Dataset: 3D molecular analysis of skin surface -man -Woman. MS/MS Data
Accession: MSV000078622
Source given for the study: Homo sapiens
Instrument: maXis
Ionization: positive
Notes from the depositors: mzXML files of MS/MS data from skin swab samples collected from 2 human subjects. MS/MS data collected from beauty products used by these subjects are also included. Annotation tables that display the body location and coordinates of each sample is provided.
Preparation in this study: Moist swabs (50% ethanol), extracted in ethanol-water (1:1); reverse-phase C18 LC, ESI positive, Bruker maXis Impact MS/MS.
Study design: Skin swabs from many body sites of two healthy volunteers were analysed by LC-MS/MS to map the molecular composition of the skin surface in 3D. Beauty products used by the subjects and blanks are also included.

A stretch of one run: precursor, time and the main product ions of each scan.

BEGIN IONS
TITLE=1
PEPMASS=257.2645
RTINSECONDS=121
126.0905 66
131.0015 49
132.9583 71
145.1255 74
150.8402 54
179.0023 66
191.9812 82
198.9974 64
205.1379 100
214.9833 61
239.1471 52
240.1482 69
255.2281 59
END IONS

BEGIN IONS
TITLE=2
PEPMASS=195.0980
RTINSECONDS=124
103.0173 59
121.1001 75
133.0454 75
133.0821 80
138.0654 67
139.0350 72
139.0749 89
151.9712 33
153.0943 59
153.9523 66
153.9844 69
154.9835 84
168.1065 82
172.9603 74
192.9795 100
END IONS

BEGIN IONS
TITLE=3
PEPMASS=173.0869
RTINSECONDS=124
116.9776 100
132.0031 96
144.0464 23
149.9393 64
150.0152 91
155.1046 94
156.1450 81
156.9616 89
157.0139 68
158.1154 43
171.0661 58
END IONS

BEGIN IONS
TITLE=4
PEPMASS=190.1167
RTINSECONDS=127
83.0987 33
103.9605 38
113.8440 18
125.9899 42
131.0493 41
143.9486 23
144.1025 100
147.9582 32
149.0177 34
149.9641 71
149.9812 38
151.0455 20
166.9862 38
167.9802 40
168.0137 41
168.9875 39
172.0953 49
188.0016 27
END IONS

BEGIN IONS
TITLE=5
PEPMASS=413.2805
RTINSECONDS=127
171.0710 75
200.1273 58
234.1760 95
242.1412 58
281.0991 100
287.9966 49
299.2031 55
307.0043 64
322.9081 84
330.9598 89
331.6661 73
350.8668 75
365.2301 40
367.2827 71
371.0484 87
392.1292 25
407.0805 73
407.1247 80
410.3228 44
411.1737 56
411.2423 89
411.3347 69
END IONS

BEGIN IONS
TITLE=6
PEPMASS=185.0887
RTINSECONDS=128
97.0652 25
97.9713 34
125.0659 34
125.9832 29
139.0374 31
141.9562 100
142.1612 16
144.9913 10
145.9560 27
151.0381 37
153.0551 26
155.0678 23
159.9724 19
166.0951 29
169.1013 31
183.0662 23
183.1012 30
END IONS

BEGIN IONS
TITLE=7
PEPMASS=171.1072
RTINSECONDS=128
93.1283 19
97.0142 49
113.9671 35
125.0580 100
128.9982 46
130.0036 45
130.1579 34
144.1037 33
151.0112 18
152.9663 35
155.1025 52
END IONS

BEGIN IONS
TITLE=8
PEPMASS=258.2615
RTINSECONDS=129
93.0650 49
98.9266 11
142.0592 58
147.9484 51
153.0574 42
156.9616 42
165.0914 61
178.9569 39
183.1039 42
188.0760 71
195.1731 45
199.0927 51
207.1376 62
239.1484 100
239.1840 46
256.1284 51
256.2671 55
END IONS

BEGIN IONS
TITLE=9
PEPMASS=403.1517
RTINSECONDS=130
120.0644 68
149.1002 15
163.0472 78
192.7979 66
200.8963 42
206.1192 69
208.9484 68
223.1371 100
292.0695 63
311.9993 88
332.0608 63
343.1161 68
345.1205 61
357.2576 61
358.0629 88
361.8720 58
365.2069 39
END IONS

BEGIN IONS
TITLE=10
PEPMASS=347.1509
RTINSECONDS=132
110.0395 12
110.0583 19
125.0653 14
127.0413 15
128.1607 19
139.0346 11
139.0580 16
140.0382 13
153.0528 39
154.0638 14
184.8196 13
185.0825 100
186.0817 12
208.0456 17
217.0906 16
242.9242 16
258.8895 11
267.1960 18
316.1489 11
328.2050 12
328.2254 16
345.1527 11
END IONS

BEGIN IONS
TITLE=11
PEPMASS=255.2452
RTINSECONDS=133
113.8626 73
126.8709 10
148.9710 56
183.0790 63
195.1085 100
197.9621 39
199.0948 23
200.0928 65
201.9321 52
207.0824 73
211.0527 97
223.0621 44
235.0681 56
235.1077 58
237.2207 44
238.0335 56
239.1559 89
246.3117 8
253.0795 37
253.2125 71
END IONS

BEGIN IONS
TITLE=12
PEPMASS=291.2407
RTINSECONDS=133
110.9787 41
125.0598 10
139.0440 48
139.1143 41
143.0827 58
146.0877 44
155.0697 65
160.0901 59
160.1346 100
166.0894 56
209.1492 55
218.0122 36
225.9601 41
231.0039 51
233.0832 65
246.0448 59
256.9912 6
273.2209 61
275.0591 30
275.2208 14
289.1176 44
END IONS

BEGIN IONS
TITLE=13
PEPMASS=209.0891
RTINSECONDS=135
109.1064 69
121.0647 48
133.0036 41
165.0934 98
179.0681 20
183.0763 80
189.9293 67
193.1236 100
197.9454 28
END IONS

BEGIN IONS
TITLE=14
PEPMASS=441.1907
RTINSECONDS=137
123.0409 64
157.0808 74
185.0795 98
195.0502 82
201.9888 67
202.9968 53
252.9910 58
255.0905 84
270.0693 76
336.1772 76
345.1307 71
346.9926 98
355.2249 56
361.1335 51
364.9893 91
375.0671 65
378.0944 55
389.1507 67
421.1741 100
423.2593 58
439.1875 62
439.3543 95
END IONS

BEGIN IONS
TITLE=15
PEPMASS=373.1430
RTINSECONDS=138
149.9709 61
179.0362 29
187.9191 11
188.1074 86
191.0911 75
201.1272 100
243.2718 21
279.1798 96
329.2162 48
331.0238 75
331.1361 79
333.1378 29
344.0190 64
348.9859 71
354.1981 82
355.1162 63
END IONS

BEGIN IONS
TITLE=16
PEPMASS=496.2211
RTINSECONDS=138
125.0576 29
133.0486 26
153.0545 27
155.0698 35
169.0542 30
182.0520 23
184.0766 34
185.0835 100
186.0960 25
194.0566 29
206.0587 27
215.0638 29
258.9213 25
265.0537 26
281.0979 25
379.1979 27
384.1582 23
441.0618 25
452.1546 25
454.0055 28
472.0735 28
478.1368 27
END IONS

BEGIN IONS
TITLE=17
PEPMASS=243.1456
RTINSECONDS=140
128.0707 35
128.9504 43
132.1022 51
135.1187 46
162.1285 57
187.9984 39
197.1283 100
198.1360 48
201.0624 37
207.1485 45
217.1261 13
241.1013 53
241.2063 28
END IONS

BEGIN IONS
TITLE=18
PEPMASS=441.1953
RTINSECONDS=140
132.9464 86
195.0142 61
222.0146 66
253.0862 46
276.0668 63
298.0469 57
301.0188 66
309.8760 54
310.1633 61
311.0435 100
350.0798 84
352.1939 87
353.2066 63
366.8965 57
368.0179 31
370.2123 80
381.1070 70
386.0210 74
398.2354 87
402.2840 41
415.2172 51
421.0192 50
END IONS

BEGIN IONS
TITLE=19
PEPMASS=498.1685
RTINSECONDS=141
167.0732 33
185.0776 100
197.0759 31
209.0861 29
221.0757 39
227.0890 31
239.0603 33
251.1274 31
279.1501 26
281.1183 39
282.1067 28
296.0955 28
347.1357 61
356.2385 32
369.1220 26
376.9078 30
414.1111 38
439.9805 29
457.2720 25
458.1404 33
469.3670 25
476.1812 37
END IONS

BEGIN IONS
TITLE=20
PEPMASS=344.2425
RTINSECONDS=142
105.0341 35
129.0701 46
133.0867 48
139.0370 37
154.9805 48
163.0773 45
175.0964 41
181.0493 43
185.0795 44
191.0168 36
195.1225 33
197.1288 40
215.0287 40
221.1470 49
269.1114 37
271.1494 48
272.0085 35
274.0832 49
283.1669 34
311.0397 47
327.2061 100
328.1989 33
END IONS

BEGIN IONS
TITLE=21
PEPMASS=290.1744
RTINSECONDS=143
123.0454 49
139.0487 42
160.1359 75
165.0538 54
183.7797 11
185.1634 80
186.8568 53
201.0397 65
212.1382 61
216.1009 39
217.0321 62
230.1368 89
244.1621 97
254.9538 49
260.1076 53
265.1087 27
272.1595 55
273.1320 39
273.2172 100
282.1934 47
288.2928 36
END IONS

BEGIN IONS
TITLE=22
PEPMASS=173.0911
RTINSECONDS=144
87.9503 100
92.8977 55
112.9557 66
113.9667 92
118.9156 60
125.0954 94
126.0877 83
128.9865 75
130.0190 68
131.0010 94
132.0027 77
138.0649 77
148.0253 21
150.0147 75
154.9681 85
155.0375 64
END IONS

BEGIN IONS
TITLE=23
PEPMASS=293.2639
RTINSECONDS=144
84.0369 32
99.1064 24
131.0124 39
139.0393 28
140.1183 47
142.1204 30
160.1319 100
163.9245 33
177.9675 37
180.8646 35
208.0686 36
214.0087 23
229.0935 35
232.9708 29
245.0938 30
265.0730 50
265.1540 32
273.2188 67
289.0906 30
291.0877 67
291.1682 27
291.2323 75
END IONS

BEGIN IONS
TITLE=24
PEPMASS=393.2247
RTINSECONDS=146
136.0755 58
149.0293 100
155.9630 54
195.1002 52
216.0892 65
249.1288 77
265.9809 59
277.0758 77
283.9979 79
305.0226 70
311.1710 70
313.1699 61
316.1135 54
337.1118 70
340.3051 58
347.6748 56
351.0071 69
369.0184 55
370.1927 55
370.2234 52
374.0888 52
376.1545 55
END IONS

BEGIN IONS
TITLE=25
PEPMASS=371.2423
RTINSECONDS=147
145.0339 60
166.9907 81
177.1217 75
207.1454 72
218.8710 87
219.2302 72
223.1513 100
226.1935 91
249.0754 74
257.0806 64
265.2513 77
266.9229 81
276.9798 68
281.0647 64
305.0608 79
307.0415 96
310.2330 64
322.1135 83
324.0019 72
353.1577 64
355.0786 96
369.3739 89
END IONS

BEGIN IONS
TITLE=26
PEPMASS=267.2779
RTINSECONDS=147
115.9658 73
133.0872 91
154.8666 9
160.8741 82
183.9146 89
186.0308 96
187.0989 49
189.0500 69
207.1483 89
208.9996 87
225.1443 75
226.1516 38
227.0112 65
239.0508 96
243.8928 89
251.0987 87
264.9208 87
265.1073 100
265.1463 76
END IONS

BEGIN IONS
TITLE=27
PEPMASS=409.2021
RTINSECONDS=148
83.9931 79
124.0471 90
151.0448 52
160.1303 98
162.9552 85
213.0809 92
237.0980 50
250.0685 56
251.0733 69
264.1407 77
268.0942 98
287.2292 44
299.0020 100
316.0638 92
339.2228 63
342.2419 73
343.2071 67
349.9303 67
370.2001 69
393.1999 73
407.1509 71
407.1910 67
END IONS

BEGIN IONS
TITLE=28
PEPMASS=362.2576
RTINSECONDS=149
145.0887 100
170.0617 79
191.0769 93
193.0817 73
207.0620 18
209.0452 82
210.8876 100
221.2733 27
225.1916 86
242.1088 70
249.1063 45
250.0808 88
260.3157 71
275.0850 84
281.0908 48
289.0393 66
323.8651 27
324.0657 59
344.1030 55
345.0966 93
END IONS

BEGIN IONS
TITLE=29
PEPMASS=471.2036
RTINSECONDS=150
132.1102 69
136.9331 100
158.1021 63
195.0970 56
208.9532 74
239.8355 55
283.1529 66
293.0653 66
301.1388 71
302.0510 58
333.0826 61
356.0722 81
413.2721 69
415.8163 60
423.1519 71
427.7116 63
446.2116 58
450.2558 69
458.1263 65
469.1975 63
469.2449 55
469.3311 69
END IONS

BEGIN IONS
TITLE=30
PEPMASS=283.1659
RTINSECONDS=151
115.0631 98
125.0986 100
128.8936 59
130.0528 69
139.1493 75
145.1318 75
159.1370 61
161.0807 56
175.0407 64
175.9713 58
190.9300 83
207.0763 68
210.1975 59
212.9906 95
221.0454 63
239.0318 37
242.0778 92
244.0570 80
249.1534 56
265.1276 73
265.1632 76
281.1336 69
END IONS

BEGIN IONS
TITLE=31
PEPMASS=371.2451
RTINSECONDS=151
144.1125 38
161.0580 36
165.1084 53
177.1107 100
209.1286 45
254.0835 61
258.9882 41
271.1029 43
282.1359 34
289.1475 45
302.1962 30
304.0288 16
341.9434 30
345.0005 35
351.0138 55
352.8578 28
353.1345 54
355.0441 14
369.1228 33
369.1978 42
END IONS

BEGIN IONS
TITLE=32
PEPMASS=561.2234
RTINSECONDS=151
115.0439 79
176.9678 60
187.0278 87
236.9414 98
275.0321 85
280.0442 60
283.1529 62
327.1283 98
353.0934 85
387.7967 79
415.7391 83
423.0740 92
431.0471 62
445.1235 60
473.1841 58
485.3373 64
497.1387 70
500.1201 75
513.1125 77
515.7617 100
526.9792 85
559.1470 68
END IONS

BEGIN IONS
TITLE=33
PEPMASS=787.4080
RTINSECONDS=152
199.0691 73
217.0785 73
228.1363 75
283.1763 80
322.1557 70
343.0076 64
351.1779 73
443.0228 78
444.1711 64
447.0860 66
467.1911 100
492.3936 69
510.0835 69
558.2158 67
558.4368 72
597.3147 80
632.2765 70
637.2897 70
646.6317 66
692.0925 77
725.8285 70
741.0842 66
END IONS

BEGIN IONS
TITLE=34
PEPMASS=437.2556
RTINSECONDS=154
110.0706 67
163.0592 65
173.1295 75
201.1324 98
221.1283 98
239.0996 100
244.1100 74
259.1388 81
269.9902 74
270.1406 74
273.9674 95
283.0592 63
296.1939 75
299.1119 67
299.6869 60
300.1521 70
305.1020 63
346.0955 51
349.1152 51
353.2057 54
379.0034 51
398.2025 54
END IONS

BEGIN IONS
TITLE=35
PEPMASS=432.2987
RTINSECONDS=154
133.0860 21
204.1319 32
213.1388 28
223.0796 33
281.1309 21
292.0988 25
295.1948 28
303.0929 30
304.1053 25
369.9816 53
371.0387 28
378.2948 24
390.8868 21
397.2303 24
413.0012 33
415.2522 100
416.2583 49
416.9289 30
417.1320 21
417.2545 27
425.0574 30
430.2462 30
END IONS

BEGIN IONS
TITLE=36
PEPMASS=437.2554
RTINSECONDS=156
100.9329 100
120.0812 62
137.0192 68
137.9057 83
186.1254 62
241.0448 67
261.0898 70
264.0949 80
265.0173 58
300.1105 60
308.6676 70
324.1264 58
339.3468 58
351.1516 85
368.9257 77
392.2173 62
398.2459 68
411.4778 72
417.9124 75
420.2260 60
420.2627 85
435.1756 68
END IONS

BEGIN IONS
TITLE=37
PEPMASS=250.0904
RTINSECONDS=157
89.0902 27
98.9754 67
100.0771 38
100.1349 35
150.0143 78
151.1424 89
155.1015 46
184.0626 97
189.1097 57
195.1247 54
201.0166 81
205.0881 68
207.1335 73
210.9019 68
210.9684 78
219.0441 100
226.8667 78
228.9304 37
232.0721 86
234.9943 41
240.1868 76
241.1252 56
END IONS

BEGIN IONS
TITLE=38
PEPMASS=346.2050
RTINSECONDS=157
107.0870 79
125.0951 79
137.0704 62
172.8729 100
180.0862 61
181.0488 93
188.0359 85
213.0661 66
223.0735 69
240.0172 66
258.9529 57
283.0724 80
295.1912 71
301.0453 71
303.0164 93
314.0638 92
317.1395 54
328.1763 64
329.1069 56
343.1328 64
344.1767 80
344.2321 64
END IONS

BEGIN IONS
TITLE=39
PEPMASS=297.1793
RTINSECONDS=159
101.0068 32
115.0416 27
123.1200 26
151.0420 30
165.0213 25
204.1117 25
205.0224 30
211.0723 28
239.2377 31
239.9061 30
254.1213 31
257.2430 100
263.0857 27
267.0683 34
272.0798 31
277.1180 28
279.0824 36
279.1323 27
283.1693 32
295.1363 34
295.1841 27
295.3483 27
END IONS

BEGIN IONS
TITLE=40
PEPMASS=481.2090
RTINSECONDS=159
137.0605 100
151.0420 27
213.0891 29
223.1060 30
237.1801 28
251.0695 29
252.1489 25
265.0987 30
285.1147 31
288.7514 26
293.1166 38
318.1322 26
333.0640 25
346.0949 32
348.8657 25
366.1445 25
393.1519 30
421.1680 27
432.4689 38
442.9720 30
462.4202 26
467.1389 25
END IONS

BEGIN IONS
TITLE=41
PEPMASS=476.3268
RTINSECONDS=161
133.0835 38
134.9216 44
136.9306 50
163.1098 53
177.1185 40
212.0781 43
221.1396 51
253.1009 39
265.1662 39
269.1143 59
295.0132 41
301.0003 38
303.0544 39
324.0080 42
385.0075 49
389.1808 45
414.2713 42
423.0981 42
438.2149 43
441.2664 57
456.1729 46
459.2836 100
END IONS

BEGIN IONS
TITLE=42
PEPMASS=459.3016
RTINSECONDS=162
124.0934 61
133.0882 54
164.8603 68
177.0524 61
177.1238 64
191.9769 100
193.8925 75
224.1595 68
239.0932 59
254.1531 75
257.1346 58
281.8684 73
284.0708 64
317.9975 73
368.0814 73
412.1075 75
415.2440 56
426.2434 56
429.2104 75
434.1757 61
437.2534 54
448.1341 63
END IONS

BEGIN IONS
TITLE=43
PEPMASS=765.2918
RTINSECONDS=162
131.0508 80
241.0478 70
296.2758 80
379.1154 90
406.2031 62
420.1606 77
445.0608 69
476.8657 72
484.1497 82
515.2056 70
535.2513 64
583.1600 64
589.6456 100
593.1732 84
596.5607 67
628.1600 64
688.5579 62
692.1391 70
703.9764 62
705.2354 66
725.1312 69
762.3323 64
END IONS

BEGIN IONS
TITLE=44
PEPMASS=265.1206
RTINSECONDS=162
100.1289 21
115.0545 29
119.0824 20
128.0635 35
129.0697 23
131.0872 20
153.0589 20
171.1062 20
173.0578 20
174.0600 27
189.0632 27
200.0697 19
206.1037 20
207.0930 22
209.1083 19
219.1030 41
228.2895 21
231.1424 30
249.1115 100
249.2600 22
250.1177 25
256.0472 22
END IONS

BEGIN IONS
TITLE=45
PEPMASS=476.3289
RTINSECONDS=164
133.0844 19
157.0629 18
177.0630 19
177.1117 30
203.8675 17
221.1401 17
265.1679 20
266.0939 21
266.1686 19
279.1325 19
289.0663 19
297.0539 21
320.0911 24
365.2469 20
367.0859 19
371.2215 19
375.0623 19
389.1458 24
415.2541 24
459.2823 100
459.5583 18
460.2787 25
END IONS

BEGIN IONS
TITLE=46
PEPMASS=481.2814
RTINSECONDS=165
132.1099 100
133.0653 93
176.1217 62
192.0738 80
211.0696 82
249.1164 76
251.1391 87
280.1873 69
300.0554 75
302.1132 89
309.8434 69
329.1142 93
343.1697 78
355.0515 95
394.1033 93
406.1832 64
439.0279 78
443.1358 64
465.2061 82
478.1877 75
479.1455 69
479.2043 75
END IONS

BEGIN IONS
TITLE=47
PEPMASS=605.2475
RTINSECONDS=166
110.0414 66
129.9303 66
130.0391 88
190.9778 67
254.0581 69
268.1395 95
307.0931 90
309.0279 88
354.1747 67
363.1545 67
368.9831 66
387.1817 69
391.0046 64
417.0709 79
423.0699 81
423.0985 67
513.2701 71
521.0441 78
534.6855 66
554.8313 67
557.7551 100
602.2022 76
END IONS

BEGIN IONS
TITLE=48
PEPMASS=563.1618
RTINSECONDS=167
146.9786 68
146.9955 71
159.0417 74
275.0585 77
281.0474 62
311.1091 48
331.2149 83
352.1181 64
385.0704 53
389.1419 48
445.1277 100
451.0751 61
460.1044 86
461.0866 55
469.8743 80
484.9778 61
501.0906 65
525.9975 73
544.2244 58
544.3126 56
545.3111 62
561.1737 55
END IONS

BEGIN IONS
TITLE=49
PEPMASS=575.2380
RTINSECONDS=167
181.0435 67
210.1081 65
267.0068 44
287.0512 100
287.9814 72
299.9968 60
315.0912 47
343.0997 58
375.9723 42
399.1241 50
417.1725 82
425.0838 69
425.9561 61
444.1081 51
453.2711 67
465.8072 61
474.9126 71
513.0267 60
526.0660 60
530.1539 46
531.1119 53
533.2188 50
END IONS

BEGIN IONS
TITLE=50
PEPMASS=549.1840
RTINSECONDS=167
116.9619 72
199.0944 82
209.0858 66
226.1421 75
229.9250 100
307.1140 67
363.0863 69
375.1664 77
389.1615 92
435.1176 77
487.7380 93
498.4838 80
503.1907 72
505.8634 80
506.2484 72
508.9920 85
516.8241 85
517.9647 80
526.9897 80
536.9794 69
546.2548 70
547.2086 93
END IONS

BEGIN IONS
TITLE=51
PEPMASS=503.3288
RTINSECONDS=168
89.0583 41
133.0866 100
151.0129 41
153.0221 44
154.9827 56
156.0746 48
177.1142 45
178.1716 64
209.1201 44
222.1503 53
227.1307 44
265.1666 53
267.1468 42
296.0262 46
297.1673 46
309.1925 43
328.2162 42
342.7388 42
348.0119 44
467.1655 46
488.1119 42
501.2289 49
END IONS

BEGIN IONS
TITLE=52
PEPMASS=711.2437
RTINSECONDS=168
138.1232 96
144.0385 91
182.0597 91
197.0111 80
203.0502 73
229.0781 71
241.0914 59
251.0983 100
281.0341 68
297.0610 91
306.9852 91
307.2258 75
310.0328 96
338.1637 64
339.1895 93
344.0551 62
401.1503 77
548.2194 95
610.3306 61
611.5750 71
665.2734 64
667.2045 61
END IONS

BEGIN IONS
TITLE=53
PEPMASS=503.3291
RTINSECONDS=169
89.0640 63
128.0659 64
133.0844 41
177.1104 100
178.0415 44
178.1159 41
178.1345 51
217.1285 43
249.0562 43
263.1163 58
282.9990 40
297.1056 39
298.0221 49
310.2045 44
311.2167 45
341.2228 45
353.2544 41
370.1692 56
454.0894 45
459.2771 45
464.1084 38
472.7084 56
END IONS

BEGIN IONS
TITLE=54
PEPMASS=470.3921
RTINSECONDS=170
127.0456 36
181.0551 24
209.1678 28
210.1486 28
219.0650 36
228.8915 23
249.1127 28
298.2076 22
299.0855 29
322.2571 46
323.2604 24
401.1145 34
410.9940 29
423.0252 25
423.0988 22
435.3275 39
452.1157 28
453.3434 100
454.3474 29
467.2386 24
468.2887 25
468.7452 26
END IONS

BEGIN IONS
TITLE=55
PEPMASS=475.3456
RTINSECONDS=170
156.9085 73
183.1514 49
206.8417 64
211.1160 58
233.0889 57
251.1425 57
286.1273 57
320.0273 57
322.1356 67
339.1346 70
341.1714 63
346.0067 63
379.1240 64
389.1331 78
398.0161 54
413.2560 56
415.0297 60
425.8455 57
439.6956 63
444.0162 54
457.3134 100
473.2020 67
END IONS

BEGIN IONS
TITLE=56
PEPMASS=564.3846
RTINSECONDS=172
84.8799 25
133.0884 21
191.0715 24
219.1269 29
244.1071 20
265.1797 29
267.1534 26
281.1011 26
293.1337 26
315.1270 28
321.1283 41
351.1857 23
353.1237 21
365.0724 19
392.0918 20
417.1080 29
441.2660 19
473.1889 19
474.9132 21
491.0797 20
547.3340 100
561.2481 20
END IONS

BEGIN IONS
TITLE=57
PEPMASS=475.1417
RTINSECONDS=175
112.0840 30
133.0839 46
158.0648 30
174.1039 50
181.0519 32
213.0753 30
265.0633 41
319.0638 29
329.1330 31
346.3774 32
347.8120 43
359.1168 43
370.2118 35
391.0408 36
395.1279 32
402.0680 29
413.2581 39
415.2613 39
429.1786 29
443.6856 51
462.0152 31
473.2085 100
END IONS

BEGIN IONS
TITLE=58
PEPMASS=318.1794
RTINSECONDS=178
136.0198 50
149.1290 42
151.0376 47
160.1330 54
163.0392 40
166.0895 100
175.1544 54
177.0556 54
184.0307 59
205.0830 45
207.0825 58
209.1522 48
210.1202 50
221.0312 42
241.1444 45
246.0168 59
249.9765 42
265.0504 45
286.3299 39
289.0805 61
299.0609 63
307.1811 49
END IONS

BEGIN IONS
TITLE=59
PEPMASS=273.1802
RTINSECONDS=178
91.0563 67
91.1056 35
113.9646 45
132.1102 45
158.0174 20
158.9317 68
159.9719 90
160.9524 77
174.9674 55
196.1049 77
201.9831 58
212.9389 50
226.0469 57
233.1927 87
235.0773 72
237.0553 80
254.1095 72
255.0683 50
257.1062 100
271.0872 73
271.1101 73
271.2281 68
END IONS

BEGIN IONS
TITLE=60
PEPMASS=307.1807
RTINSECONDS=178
133.0794 44
143.1066 58
163.0595 46
164.1029 41
173.0487 44
173.0749 40
181.0493 62
205.1457 48
209.0658 41
210.1115 100
221.0371 47
225.1324 52
232.1243 59
240.9621 34
245.0690 58
246.9884 41
256.1276 45
265.1247 40
291.1581 36
296.1293 55
305.1443 68
305.1964 48
END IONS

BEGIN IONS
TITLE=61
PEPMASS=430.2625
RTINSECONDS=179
99.0430 28
102.0919 28
115.0377 29
123.1159 34
125.0598 28
151.0424 27
160.0775 26
176.0904 27
216.1203 100
217.1317 48
242.1619 24
243.2189 30
268.1498 28
284.0783 38
298.2045 25
340.0077 30
351.1002 42
362.2685 27
376.0965 31
387.0964 27
427.2721 23
428.2516 24
END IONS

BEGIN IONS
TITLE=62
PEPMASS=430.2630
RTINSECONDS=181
114.1005 35
159.0644 44
213.0867 40
216.1255 100
218.8619 37
264.9885 46
265.1440 41
266.7958 47
267.1576 99
270.0852 48
300.0730 49
302.9268 67
307.1771 45
311.2955 45
331.2189 56
337.1991 52
355.1119 42
369.1021 35
377.2161 42
387.2840 42
410.1676 49
428.1483 45
END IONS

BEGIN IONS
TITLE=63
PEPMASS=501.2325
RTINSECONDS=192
120.0770 72
148.0881 69
161.0632 67
167.0702 97
187.1150 72
232.0724 59
241.0822 79
266.9225 59
279.8680 83
285.1320 69
301.0872 66
325.0840 62
339.1107 79
339.8239 62
373.2691 64
386.6537 71
388.1063 79
442.3073 83
453.1783 67
469.4866 100
498.1956 81
499.2141 76
END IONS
